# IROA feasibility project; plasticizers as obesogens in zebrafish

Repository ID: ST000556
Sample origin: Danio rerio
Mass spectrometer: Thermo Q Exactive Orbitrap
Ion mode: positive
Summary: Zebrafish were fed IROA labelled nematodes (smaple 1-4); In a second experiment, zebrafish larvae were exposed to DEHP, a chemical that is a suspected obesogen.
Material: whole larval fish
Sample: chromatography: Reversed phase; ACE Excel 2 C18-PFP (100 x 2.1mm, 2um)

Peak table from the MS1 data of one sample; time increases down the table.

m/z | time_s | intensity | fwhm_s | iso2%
239.127 | 761 | 5.1e4 | 3 | -
313.236 | 762 | 7.7e4 | 4 | -
79.018 | 762 | 1.6e5 | 1 | -
335.218 | 762 | 1.4e5 | 4 | -
302.135 | 762 | 3.1e5 | 3 | -
288.289 | 762 | 8.8e4 | 3 | -
120.081 | 762 | 1.3e5 | 3 | -
219.195 | 763 | 1.0e5 | 3 | -
236.222 | 763 | 6.8e4 | 3 | -
79.018 | 763 | 1.5e5 | 4 | -
299.256 | 763 | 9.0e4 | 3 | -
90.507 | 764 | 4.9e4 | 28 | -
244.226 | 765 | 2.6e5 | 2 | -
266.209 | 765 | 6.4e4 | 2 | -
200.237 | 765 | 6.9e4 | 3 | -
89.507 | 765 | 6.1e4 | 2 | -
186.185 | 766 | 6.5e4 | 3 | -
478.292 | 766 | 5.5e4 | 3 | -
526.294 | 766 | 4.9e4 | 2 | -
208.099 | 766 | 4.0e5 | 3 | -
196.591 | 766 | 8.4e4 | 3 | -
502.291 | 767 | 1.7e5 | 2 | -
225.148 | 767 | 7.9e4 | 3 | -
339.152 | 767 | 5.5e4 | 3 | -
460.269 | 767 | 4.7e4 | 3 | -
437.193 | 767 | 2.3e5 | 3 | 5
415.212 | 767 | 1.1e5 | 3 | -
432.237 | 767 | 6.7e4 | 3 | -
453.167 | 767 | 5.3e4 | 4 | -
299.256 | 768 | 1.5e5 | 2 | -
339.250 | 768 | 6.5e4 | 3 | -
281.247 | 768 | 1.5e5 | 3 | -
79.018 | 768 | 1.5e5 | 2 | -
171.138 | 768 | 1.2e5 | 4 | -
153.127 | 768 | 7.2e4 | 3 | -
197.153 | 768 | 5.9e4 | 7 | -
223.063 | 768 | 1.8e5 | 3 | -
332.119 | 768 | 1.3e5 | 3 | 19
197.537 | 768 | 1.1e5 | 3 | -
315.092 | 768 | 6.4e4 | 2 | 17
